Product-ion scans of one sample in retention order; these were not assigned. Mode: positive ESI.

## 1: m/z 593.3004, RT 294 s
146.0617=0.69
182.1566=0.26
203.0839=0.63
204.0859=0.17
236.1109=0.27
283.1159=0.20
343.1678=0.28
384.1588=0.30
591.3251=0.30
593.3015=1.00

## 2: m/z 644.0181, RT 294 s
337.9133=0.10
504.2437=0.07
588.4460=0.08
602.0211=0.13
622.0219=0.08
641.2484=0.08
641.2806=0.09
641.5616=0.07
642.4125=0.07
644.0106=1.00

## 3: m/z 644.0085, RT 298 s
110.1041=0.05
314.9471=0.05
422.0960=0.06
478.5834=0.05
482.1461=0.05
592.4280=0.06
602.0275=0.07
641.0084=0.11
642.0068=0.08
644.0146=1.00

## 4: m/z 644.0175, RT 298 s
199.0564=0.04
335.0008=0.04
397.2167=0.04
439.1328=0.04
589.0189=0.04
601.9932=0.04
602.0233=0.06
603.0300=0.05
641.0039=0.14
644.0115=1.00

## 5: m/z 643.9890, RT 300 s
86.0935=0.32
115.0390=0.43
302.0365=0.36
313.1224=0.35
429.3163=0.35
454.0887=0.53
525.3137=0.42
527.2911=0.48
602.0208=0.59
641.0081=1.00

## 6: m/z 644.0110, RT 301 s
142.1272=0.05
215.1864=0.06
263.9510=0.06
433.2795=0.06
454.0872=0.19
562.0303=0.06
602.0343=0.09
635.8751=0.07
641.3762=0.05
644.0110=1.00

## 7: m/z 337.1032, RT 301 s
150.0644=0.46
190.1117=0.52
197.0187=1.00
197.0468=0.48
264.2806=0.59
295.1984=0.65
314.8567=0.54
315.2258=0.70
326.0361=0.63
335.2152=0.74

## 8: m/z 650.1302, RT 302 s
276.0974=0.16
340.0905=0.16
346.0331=0.64
348.0241=0.25
454.0923=0.63
455.0922=0.32
456.0879=0.80
459.0851=0.21
648.1260=0.68
650.1343=1.00

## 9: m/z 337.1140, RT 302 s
91.0524=0.41
98.9767=0.41
125.0567=0.50
174.1203=0.44
212.9362=0.47
238.1017=0.45
267.2017=0.42
320.1645=1.00
334.0424=0.66
335.2252=0.62

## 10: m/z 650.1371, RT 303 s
327.0835=0.14
346.0313=0.38
348.0359=0.32
454.0914=0.49
455.0906=0.36
456.0877=1.00
457.0903=0.17
458.0898=0.18
648.1355=0.48
650.1357=0.40

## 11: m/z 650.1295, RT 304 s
327.0813=0.37
348.0298=0.39
349.0337=0.20
454.0858=0.82
455.0968=0.16
456.0851=1.00
457.0883=0.36
458.0825=0.30
648.1281=0.30
650.1323=0.29

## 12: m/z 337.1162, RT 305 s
201.7990=0.89
214.9016=0.61
222.1288=1.00
228.0470=0.64
258.9093=0.66
273.0454=0.70
287.1880=0.66
328.3984=0.64
328.7758=0.61
329.1709=0.86

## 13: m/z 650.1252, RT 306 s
277.1017=0.17
291.1039=0.24
314.2273=0.18
346.0254=0.37
348.0321=0.23
454.0904=0.55
455.0961=0.29
456.0850=1.00
648.1462=0.27
650.1256=0.71

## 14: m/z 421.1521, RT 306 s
173.1104=0.17
230.0331=0.21
254.0355=0.19
346.0777=0.45
347.0765=0.23
402.1360=1.00
403.1512=0.33
404.1302=0.70
406.1308=0.24
421.1534=0.82

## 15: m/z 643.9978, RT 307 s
143.0728=0.20
267.8934=0.23
346.0431=0.27
351.3947=0.20
410.4962=0.23
454.0468=0.33
454.0859=1.00
545.5665=0.20
602.0278=0.23
641.0176=0.35

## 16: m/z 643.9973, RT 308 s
204.9769=0.30
219.0245=0.38
235.9962=0.42
318.6746=0.32
346.0287=0.35
454.0877=1.00
457.3160=0.27
458.7366=0.28
602.0314=0.31
641.0048=0.43

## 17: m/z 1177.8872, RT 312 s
175.1473=0.03
275.1966=0.03
339.2697=0.04
357.2798=1.00
358.2828=0.31
359.2836=0.03
375.2882=0.14
785.5933=0.46
786.5961=0.23
787.6035=0.05

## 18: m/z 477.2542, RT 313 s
395.2279=0.05
413.2345=0.27
414.2377=0.15
431.2109=0.06
431.2509=0.25
432.2365=0.08
449.2545=1.00
450.2189=0.12
450.2616=0.41
467.2645=0.24

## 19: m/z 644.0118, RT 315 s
263.0829=0.07
454.0886=0.36
485.5340=0.07
498.3327=0.07
525.3027=0.08
591.8939=0.08
639.4539=0.07
640.9752=0.09
642.3778=0.08
644.0075=1.00

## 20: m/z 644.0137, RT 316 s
161.0176=0.09
272.9422=0.12
346.1621=0.11
454.0880=0.56
539.3463=0.09
602.0053=0.13
622.0267=0.10
640.9989=0.10
641.3712=0.11
644.0148=1.00

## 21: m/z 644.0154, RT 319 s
187.1086=0.06
209.0456=0.06
278.1873=0.07
346.0332=0.16
398.0093=0.08
401.1793=0.07
417.1935=0.08
454.0884=0.20
635.7680=0.09
644.0106=1.00

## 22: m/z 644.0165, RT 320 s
135.1266=0.05
165.0907=0.08
168.9381=0.06
454.0899=0.07
519.0714=0.06
525.4522=0.07
582.7553=0.07
641.0220=0.08
642.3834=0.08
644.0120=1.00

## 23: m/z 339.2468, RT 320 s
162.0096=0.06
190.9763=0.07
211.0789=0.06
247.1243=0.12
254.0661=0.07
261.1143=0.07
275.1149=0.06
284.1307=0.07
337.1046=1.00
339.2485=0.74

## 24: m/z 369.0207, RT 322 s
85.0283=0.62
107.0878=0.54
191.1794=0.61
271.9310=0.65
289.9882=0.49
348.0103=0.82
349.0020=1.00
358.0082=0.57
360.0144=0.57
367.2159=0.58

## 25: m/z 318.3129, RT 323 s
83.0520=1.00
150.1362=0.48
219.0956=0.48
239.1613=0.48
264.2674=1.00
282.2835=0.90
283.2890=0.56
297.1836=0.52
298.6762=0.63
300.2794=0.85

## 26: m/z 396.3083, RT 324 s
85.0284=0.41
99.0765=0.18
113.9677=0.19
131.0813=0.20
211.9700=0.19
239.1700=0.18
298.1028=0.20
339.2227=0.19
352.1277=0.28
394.2941=1.00

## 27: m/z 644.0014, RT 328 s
167.9118=0.09
171.1263=0.09
419.1826=0.10
471.3489=0.08
557.0485=0.12
593.3322=0.08
602.0200=0.09
622.0407=0.09
629.3625=0.10
644.0091=1.00

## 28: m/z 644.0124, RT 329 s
197.1198=0.09
203.1136=0.08
454.0765=0.07
471.3551=0.14
472.3539=0.09
491.5302=0.07
566.4711=0.08
580.0579=0.07
641.6094=0.09
644.0139=1.00

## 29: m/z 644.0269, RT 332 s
98.9820=0.68
242.9011=0.68
252.9380=0.68
327.2045=0.52
417.2242=0.51
493.2248=0.54
500.9122=0.57
510.5175=0.51
602.0155=1.00
640.9954=1.00

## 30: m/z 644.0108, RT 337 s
190.9562=0.15
213.9688=0.11
330.2365=0.10
539.2687=0.17
557.2867=0.09
558.2975=0.10
588.4564=0.10
617.3174=0.09
640.9864=0.10
644.0082=1.00

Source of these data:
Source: Homo sapiens
Mass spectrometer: impact
Clinical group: healthy
Material: feces
Time: day 12
Method: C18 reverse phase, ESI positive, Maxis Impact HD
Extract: ethanol-water (9:1)
Project: Malawi Legume Study
Accession: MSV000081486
